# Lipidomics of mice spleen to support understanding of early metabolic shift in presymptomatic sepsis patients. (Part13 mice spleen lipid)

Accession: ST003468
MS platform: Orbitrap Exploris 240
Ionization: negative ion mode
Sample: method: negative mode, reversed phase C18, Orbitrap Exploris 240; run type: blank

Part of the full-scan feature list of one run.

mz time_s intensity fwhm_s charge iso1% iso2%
289.949 1273 4.0e4 13 - - -
666.780 1273 3.8e4 7 - - -
724.748 1273 3.7e4 3 - - -
427.858 1273 3.6e4 21 - - -
693.790 1273 3.3e4 9 - - -
220.877 1273 3.3e4 11 - - -
820.800 1273 3.2e4 10 - - -
575.802 1273 3.0e4 6 - - -
618.786 1274 4.5e4 11 - - -
250.981 1274 4.4e4 5 - - -
233.915 1274 3.8e4 9 - - -
238.874 1274 3.8e4 7 - - -
473.851 1274 3.5e4 21 - - -
702.751 1274 2.5e4 13 - - -
242.898 1274 5.0e4 30 - - -
932.714 1274 4.2e4 7 - - -
625.803 1274 2.4e4 18 - - -
690.844 1275 5.3e4 14 - - -
722.795 1275 4.2e4 32 - - -
572.791 1275 3.7e4 7 - - -
764.785 1275 3.5e4 15 - - -
587.835 1275 2.6e4 7 - - -
212.929 1275 2.4e4 20 - - -
836.778 1276 4.1e4 30 - - -
752.815 1276 4.1e4 24 - - -
240.871 1276 3.7e4 7 - - -
630.808 1276 3.5e4 10 - - -
530.807 1276 3.0e4 7 - - -
243.947 1276 2.8e4 7 - - -
646.786 1276 2.6e4 8 - - -
758.767 1277 5.0e4 7 - - -
300.902 1277 3.6e4 20 - - -
728.751 1277 3.4e4 13 - - -
227.796 1277 3.3e4 21 - - -
458.861 1277 3.0e4 10 - - -
232.931 1277 2.3e4 9 - - -
495.844 1277 2.2e4 26 - - -
623.858 1278 2.7e4 3 - - -
317.917 1278 2.2e4 7 - - -
656.808 1278 3.0e4 5 - - -
452.844 1278 2.5e4 5 - - -
359.973 1278 2.2e4 7 - - -
826.755 1279 3.4e4 4 - - -
796.737 1279 3.0e4 11 - - -
402.916 1280 3.4e4 7 - - -
888.723 1280 3.1e4 3 - - -
280.905 1280 2.8e4 11 - - -
401.882 1280 2.8e4 7 - - -
487.883 1280 3.0e4 11 - - -
598.794 1280 2.6e4 15 - - -
531.841 1280 2.6e4 8 - - -
315.965 1282 3.0e4 28 - - -
367.846 1282 2.3e4 4 - - -
898.749 1282 3.7e4 16 - - -
310.905 1282 3.4e4 16 - - -
634.763 1282 2.7e4 17 - - -
858.707 1283 4.0e4 3 - - -
660.765 1283 3.7e4 36 - - -
666.779 1283 2.9e4 7 - - -
203.060 1283 2.9e4 22 - - -
222.878 1283 2.7e4 12 - - -
574.839 1283 2.7e4 13 - - -
222.028 1283 2.7e4 9 - - -
482.812 1283 2.6e4 13 - - -
504.134 1283 2.6e4 9 - - -
680.756 1283 2.2e4 7 - - -
351.941 1284 2.8e4 20 - - -
462.819 1284 2.8e4 21 - - -
346.882 1284 2.5e4 7 - - -
566.776 1284 2.2e4 9 - - -
452.802 1284 2.8e4 26 - - -
248.849 1284 2.6e4 8 - - -
562.818 1284 2.1e4 9 - - -
394.831 1285 2.6e4 5 - - -
420.892 1285 2.4e4 27 - - -
488.880 1285 2.3e4 9 - - -
814.784 1286 3.7e4 17 - - -
441.892 1286 3.0e4 17 - - -
280.825 1286 3.0e4 9 - - -
555.872 1286 2.8e4 7 - - -
700.744 1286 2.5e4 4 - - -
458.861 1286 2.5e4 15 - - -
780.762 1287 4.3e4 9 - - -
419.896 1287 4.2e4 7 - - -
283.856 1287 2.7e4 9 - - -
603.810 1288 3.5e4 6 - - -
633.822 1288 2.8e4 12 - - -
501.859 1288 2.4e4 13 - - -
718.780 1288 2.4e4 8 - - -
238.875 1288 2.3e4 5 - - -
550.798 1288 2.2e4 9 - - -
678.811 1289 3.1e4 7 - - -
267.848 1289 2.7e4 20 - - -
888.723 1289 2.5e4 8 - - -
722.734 1290 2.9e4 3 - - -
278.879 1290 2.2e4 7 - - -
687.774 1291 4.0e4 20 - - -
222.028 1291 2.2e4 3 - - -
650.789 1292 3.7e4 12 - - -
304.926 1292 3.2e4 16 - - -
531.840 1292 2.8e4 13 - - -
436.817 1292 2.3e4 7 - - -
522.847 1293 2.8e4 6 - - -
982.651 1293 2.4e4 6 - - -
504.135 1293 2.3e4 7 - - -
304.871 1293 2.1e4 18 - - -
780.704 1294 3.8e4 7 - - -
832.705 1294 3.3e4 4 - - -
764.720 1294 2.8e4 10 - - -
401.882 1294 2.1e4 5 - - -
712.716 1295 2.9e4 36 - - -
307.897 1295 2.9e4 21 - - -
336.931 1295 2.8e4 13 - - -
554.806 1296 3.9e4 17 - - -
333.895 1296 2.7e4 34 - - -
223.886 1296 2.6e4 19 - - -
650.746 1297 3.4e4 14 - - -
566.775 1297 2.7e4 6 - - -
572.849 1297 2.1e4 7 - - -
281.854 1298 2.3e4 11 - - -
392.888 1298 2.1e4 11 - - -
250.980 1299 3.6e4 6 - - -
429.877 1299 3.1e4 16 - - -
299.919 1299 2.6e4 7 - - -
323.997 1299 2.5e4 9 - - -
637.766 1299 2.2e4 9 - - -
746.796 1299 3.0e4 5 - - -
342.887 1299 2.7e4 15 - - -
606.812 1299 2.6e4 5 - - -
280.941 1299 2.5e4 11 - - -
790.722 1299 2.5e4 16 - - -
628.750 1299 2.3e4 4 - - -
277.184 1300 3.2e4 28 - - -
696.735 1300 3.0e4 18 - - -
966.674 1300 2.9e4 12 - - -
316.827 1301 2.1e4 5 - - -
238.945 1301 2.1e4 15 - - -
820.737 1302 3.2e4 7 - - -
722.735 1302 3.1e4 7 - - -
330.877 1302 2.7e4 20 - - -
367.845 1302 2.5e4 13 - - -
346.881 1302 2.3e4 6 - - -
362.935 1302 2.2e4 24 - - -
441.892 1303 2.5e4 9 - - -
824.745 1303 2.5e4 5 - - -
524.789 1304 2.8e4 18 - - -
898.750 1304 2.8e4 11 - - -
696.794 1304 2.1e4 7 - - -
487.883 1304 2.1e4 5 - - -
300.004 1304 2.1e4 24 - - -
587.836 1305 3.1e4 5 - - -
244.849 1305 2.9e4 9 - - -
572.846 1305 2.7e4 8 - - -
624.788 1305 2.2e4 7 - - -
283.856 1305 2.7e4 21 - - -
852.696 1305 2.2e4 6 - - -
211.831 1305 2.1e4 7 - - -
307.936 1306 2.4e4 9 - - -
724.735 1306 2.2e4 8 - - -
836.718 1307 4.1e4 36 - - -
258.959 1307 3.2e4 5 - - -
246.965 1307 2.7e4 22 - - -
359.973 1307 2.6e4 10 - - -
495.843 1307 2.3e4 7 - - -
506.851 1307 3.4e4 32 - - -
227.796 1307 2.3e4 6 - - -
203.060 1307 2.2e4 6 - - -
381.859 1308 2.5e4 11 - - -
603.810 1308 2.2e4 11 - - -
324.882 1309 3.6e4 26 - - -
324.942 1309 2.4e4 7 - - -
309.860 1309 2.1e4 11 - - -
452.802 1310 3.7e4 9 - - -
650.790 1310 3.5e4 9 - - -
391.888 1310 2.7e4 9 - - -
634.763 1310 2.4e4 5 - - -
446.906 1310 2.3e4 8 - - -
441.892 1310 2.2e4 6 - - -
225.798 1311 3.0e4 7 - - -
344.865 1311 2.7e4 8 - - -
300.842 1311 2.3e4 7 - - -
520.791 1311 2.1e4 3 - - -
384.874 1311 2.1e4 15 - - -
275.879 1311 2.1e4 5 - - -
253.960 1311 2.9e4 15 - - -
391.031 1311 2.1e4 4 - - -
728.750 1312 2.5e4 4 - - -
201.822 1314 2.1e4 4 - - -
820.738 1315 2.4e4 7 - - -
566.775 1315 2.2e4 4 - - -
223.899 1315 2.2e4 5 - - -
473.852 1315 2.4e4 7 - - -
